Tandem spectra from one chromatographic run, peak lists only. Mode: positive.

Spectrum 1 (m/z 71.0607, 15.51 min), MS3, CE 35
#mz,Relative intensity
71.0605,100
65.1208,38
58.0809,42
55.0292,50

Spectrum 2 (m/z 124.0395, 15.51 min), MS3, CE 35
#mz,Relative intensity
124.0393,100
117.3122,9
96.0442,12
80.0496,47
78.0339,20
75.0881,10

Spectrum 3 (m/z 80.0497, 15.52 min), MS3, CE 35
#mz,Relative intensity
80.0497,100
73.0418,5
70.0477,4
64.1471,4
53.0389,17

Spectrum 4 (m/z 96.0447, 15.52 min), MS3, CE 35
#mz,Relative intensity
96.0444,100
91.9631,9
86.2032,9
78.0336,16
77.0466,9
74.3611,9

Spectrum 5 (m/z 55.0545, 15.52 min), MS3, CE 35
#mz,Relative intensity
53.4042,76
52.5637,100
50.9409,93

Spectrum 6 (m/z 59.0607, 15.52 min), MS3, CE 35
#mz,Relative intensity
57.4413,86
56.8954,92
56.2651,90
55.7675,89
55.1959,86
54.6186,93
52.2394,81
51.4672,92
50.9829,99
50.9197,96
50.5843,100
50.1751,97

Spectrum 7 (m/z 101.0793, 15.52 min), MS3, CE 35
#mz,Relative intensity
97.4570,80
93.0919,73
90.5942,89
85.9497,73
81.8094,79
79.3953,78
78.9229,77
77.2059,78
75.8186,77
67.9407,97
64.3521,86
63.7813,83
62.8829,77
57.7055,93
57.3012,80
56.2057,100
51.8266,76
51.3902,85
51.0270,72
50.6068,84

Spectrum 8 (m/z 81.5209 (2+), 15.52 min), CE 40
#mz,Relative intensity
143.7552,6
97.0285,9
88.0235,24
85.5209,12
79.0545,14
76.5155,31
66.4169,7
56.9651,100
55.3174,7
53.9237,6
53.0390,13

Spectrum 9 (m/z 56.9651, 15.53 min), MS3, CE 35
#mz,Relative intensity
56.9654,100
56.6211,50

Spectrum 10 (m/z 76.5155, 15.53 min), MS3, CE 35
#mz,Relative intensity
67.5825,100
62.9938,98

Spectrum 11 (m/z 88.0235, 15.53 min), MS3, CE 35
#mz,Relative intensity
63.2752,100
62.5536,94

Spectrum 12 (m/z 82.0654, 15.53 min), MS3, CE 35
#mz,Relative intensity
63.7459,93
60.0110,88
55.0547,100

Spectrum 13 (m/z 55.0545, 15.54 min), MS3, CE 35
#mz,Relative intensity
52.8589,100

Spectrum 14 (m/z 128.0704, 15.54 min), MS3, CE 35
#mz,Relative intensity
109.6629,91
106.4421,93
106.3834,87
100.4253,94
97.8036,86
96.9958,96
94.8101,91
91.0150,74
82.6124,82
80.2158,89
77.7941,89
76.0973,93
69.2820,96
67.5084,97
66.4003,81
61.7592,84
58.1570,100
57.9903,87
54.7921,84
51.1445,81

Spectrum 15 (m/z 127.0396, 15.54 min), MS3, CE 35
#mz,Relative intensity
127.0396,100
80.6348,21
74.2571,23
60.7578,20

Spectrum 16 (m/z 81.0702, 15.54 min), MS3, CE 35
#mz,Relative intensity
79.0537,100
77.8481,86
76.6608,76
75.9969,85
75.8287,90
74.5245,75
71.7429,79
71.1816,85
68.1601,71
66.8012,86
66.2614,73
66.0529,67
65.4004,76
63.6225,75
60.4480,70
57.9467,75
53.7611,69
53.7511,78
53.1832,76
51.9829,80

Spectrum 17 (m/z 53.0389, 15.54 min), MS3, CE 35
#mz,Relative intensity
50.6003,99
50.3469,100

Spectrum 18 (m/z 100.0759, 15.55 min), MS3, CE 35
#mz,Relative intensity
100.0759,100
74.2132,19
56.0498,52

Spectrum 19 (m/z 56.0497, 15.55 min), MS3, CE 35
#mz,Relative intensity
56.0501,100
53.1503,45
51.4801,53
50.8117,59
50.6729,52

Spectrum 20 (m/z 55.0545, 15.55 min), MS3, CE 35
#mz,Relative intensity
53.4077,89
51.8237,100
51.5267,83
50.0189,89

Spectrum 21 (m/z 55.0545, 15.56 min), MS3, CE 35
#mz,Relative intensity
52.6528,81
51.2001,100
50.8877,88
50.8213,85
50.2884,94

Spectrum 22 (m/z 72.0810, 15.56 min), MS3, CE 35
#mz,Relative intensity
72.0811,100
57.0577,45
55.0545,29

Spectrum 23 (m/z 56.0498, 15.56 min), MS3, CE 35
#mz,Relative intensity
56.0499,100
52.1343,39
50.4768,36

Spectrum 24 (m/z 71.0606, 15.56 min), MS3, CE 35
#mz,Relative intensity
71.0607,100
56.0370,57

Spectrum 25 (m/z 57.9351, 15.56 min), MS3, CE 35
#mz,Relative intensity
57.9351,100
53.2963,31
52.3859,39

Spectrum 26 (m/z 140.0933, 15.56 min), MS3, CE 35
#mz,Relative intensity
140.0929,90
71.0608,100

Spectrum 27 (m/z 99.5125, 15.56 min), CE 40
#mz,Relative intensity
57.0451,100

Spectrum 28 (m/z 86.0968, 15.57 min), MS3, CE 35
#mz,Relative intensity
83.8042,78
82.7196,94
82.5235,87
79.7259,85
75.2873,100
70.8848,81
69.0325,84
68.2818,77
66.8387,92
63.2264,90
60.2865,98
59.5999,81
58.6500,91
51.3967,76
50.9783,79

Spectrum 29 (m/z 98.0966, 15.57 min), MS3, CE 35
#mz,Relative intensity
98.0966,99
70.0652,100

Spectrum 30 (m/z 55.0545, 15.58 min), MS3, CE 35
#mz,Relative intensity
50.0071,100

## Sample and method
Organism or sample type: Homo sapiens
Mass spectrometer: Thermo Fusion Tribrid Orbitrap
Study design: Untargeted metabolomics of human feces was used to find candidate activators of the aryl hydrocarbon receptor produced by gut microbiota. Feces came from people at risk for cardiovascular disease in a crossover feeding trial with defined diets.
This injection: extract: 80% methanol with 0.1% formic acid; material: feces; treatment: defined diet; chromatography: Reversed phase; BEH C18 column (2.1 × 100 mm, 1.7 µm particle size; )
Study: Global profiling for human feces
